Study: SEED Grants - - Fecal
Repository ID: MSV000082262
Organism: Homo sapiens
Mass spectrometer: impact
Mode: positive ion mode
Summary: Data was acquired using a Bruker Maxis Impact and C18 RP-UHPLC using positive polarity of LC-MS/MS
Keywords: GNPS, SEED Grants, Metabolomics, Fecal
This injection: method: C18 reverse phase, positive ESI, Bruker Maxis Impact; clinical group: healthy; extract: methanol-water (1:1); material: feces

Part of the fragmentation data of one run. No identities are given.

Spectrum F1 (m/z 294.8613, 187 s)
idx	Peak m/z	rel. int.
1	81.0698	0.28
2	84.0802	0.22
3	95.0856	0.08
4	99.0443	0.21
5	101.0232	0.07
6	102.0910	0.88
7	115.0390	0.17
8	123.1164	0.64
9	128.1066	0.09
10	143.0939	0.11
11	145.0494	0.77
12	159.0653	0.30
13	193.1386	0.06
14	202.1070	1.00
15	203.1105	0.12
16	216.1233	0.40
17	228.1252	0.08
18	293.1321	0.06

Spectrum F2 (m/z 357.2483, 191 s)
idx	Peak m/z	rel. int.
1	70.0649	1.00
2	105.0344	0.14
3	112.0855	0.56
4	116.0518	0.14
5	123.1155	0.13
6	143.0653	0.35
7	145.0495	0.16
8	181.0493	0.53
9	202.1051	0.17
10	211.1434	0.13
11	215.0223	0.13
12	261.0999	0.16
13	291.0443	0.13
14	337.2097	0.13
15	355.1780	0.31
16	355.2080	0.39
17	355.2796	0.21
18	357.2449	0.24

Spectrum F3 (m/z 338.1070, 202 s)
idx	Peak m/z	rel. int.
1	105.0326	0.89
2	123.0819	0.66
3	137.0598	0.50
4	151.0689	0.63
5	152.0711	0.44
6	181.0496	1.00
7	197.0111	0.42
8	223.0928	0.45
9	223.1437	0.42
10	231.0620	0.42
11	237.0274	0.56
12	243.0907	0.44
13	249.0833	0.51
14	261.0979	0.55
15	320.1843	0.54
16	336.1845	0.69
17	336.2173	0.59
18	338.1077	0.99

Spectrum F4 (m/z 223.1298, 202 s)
idx	Peak m/z	rel. int.
1	79.0547	0.10
2	81.0695	0.12
3	93.0696	0.15
4	97.0653	0.08
5	105.0344	0.12
6	105.0704	0.09
7	109.0995	0.11
8	123.0795	0.12
9	133.0183	0.12
10	142.0646	0.20
11	151.0695	0.29
12	160.0758	0.13
13	162.0335	0.10
14	174.9845	0.10
15	176.9809	0.09
16	184.9706	0.09
17	203.0584	0.22
18	223.1305	1.00

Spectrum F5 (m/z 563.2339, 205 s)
idx	Peak m/z	rel. int.
1	227.0580	0.05
2	245.0688	0.15
3	263.0790	0.24
4	264.0828	0.03
5	267.1557	0.04
6	301.0946	0.41
7	302.0983	0.06
8	319.1050	1.00
9	320.1079	0.14
10	321.1110	0.03
11	563.2338	0.07

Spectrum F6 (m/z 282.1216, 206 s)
idx	Peak m/z	rel. int.
1	83.0851	0.05
2	97.1001	0.15
3	107.0844	0.06
4	125.0955	0.21
5	153.0219	0.05
6	171.0327	0.10
7	171.1008	0.07
8	189.0425	0.17
9	189.1107	0.11
10	201.0432	0.06
11	207.0533	0.05
12	209.0472	0.15
13	227.0579	0.42
14	227.1267	0.11
15	245.0692	1.00
16	245.1381	0.08
17	246.0727	0.09
18	263.0789	0.46

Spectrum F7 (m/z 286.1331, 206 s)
idx	Peak m/z	rel. int.
1	125.0589	0.15
2	135.0222	0.12
3	151.0709	0.12
4	193.0677	0.17
5	211.0797	0.13
6	213.0695	0.22
7	223.0590	0.14
8	227.0577	0.15
9	229.0908	0.25
10	231.0815	0.36
11	239.0902	0.11
12	245.0699	0.26
13	249.0626	0.13
14	249.0934	0.16
15	257.0950	1.00
16	263.0778	0.13
17	267.0710	0.11
18	286.1329	0.41

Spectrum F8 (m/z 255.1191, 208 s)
idx	Peak m/z	rel. int.
1	98.9755	0.16
2	110.9753	0.15
3	123.0798	0.22
4	138.1161	0.15
5	151.1197	0.22
6	153.1376	0.23
7	154.0741	0.16
8	189.0436	0.14
9	193.1297	0.15
10	207.1862	0.23
11	211.1427	0.27
12	221.0674	0.18
13	234.9496	0.18
14	235.1792	0.69
15	237.0257	0.24
16	253.1405	0.15
17	253.1912	1.00
18	255.1157	0.15

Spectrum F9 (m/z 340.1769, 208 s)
idx	Peak m/z	rel. int.
1	105.0331	0.86
2	161.0659	0.28
3	163.0280	0.32
4	163.0766	0.67
5	181.0477	0.75
6	207.0550	0.38
7	208.0569	0.25
8	233.0673	0.41
9	251.0802	0.52
10	257.0738	0.27
11	259.0834	0.26
12	277.0954	0.29
13	315.6566	0.29
14	321.1671	0.29
15	337.6699	1.00
16	338.1070	0.24
17	338.1685	0.75
18	340.1781	0.89

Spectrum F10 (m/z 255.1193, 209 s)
idx	Peak m/z	rel. int.
1	109.0642	0.15
2	138.1143	0.19
3	139.1219	0.25
4	153.1388	0.44
5	167.1174	0.37
6	177.0705	0.18
7	193.1308	0.28
8	203.0558	0.15
9	205.1012	0.22
10	207.1846	0.22
11	211.1447	0.30
12	227.0565	0.21
13	235.1784	0.86
14	245.0688	0.35
15	249.0880	0.15
16	253.1569	0.16
17	253.1894	1.00
18	255.1188	0.16

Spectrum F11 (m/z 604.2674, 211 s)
idx	Peak m/z	rel. int.
1	227.0580	0.08
2	245.0685	0.28
3	246.0721	0.03
4	263.0790	0.54
5	264.0823	0.05
6	281.0893	0.03
7	415.1615	1.00
8	416.1650	0.20
9	417.1662	0.04
10	433.1715	0.05

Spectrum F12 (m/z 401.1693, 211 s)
idx	Peak m/z	rel. int.
1	211.0931	1.00
2	212.0968	0.09
3	229.0907	0.13
4	230.0934	0.03
5	231.0817	0.06
6	247.1012	0.10
7	249.0902	0.16
8	337.1572	0.16
9	338.1600	0.03
10	339.1728	0.07
11	355.1674	0.15
12	356.1699	0.03
13	357.1828	0.06
14	365.1515	0.06
15	373.1778	0.07
16	383.1620	0.35
17	384.1653	0.07
18	399.1849	0.05
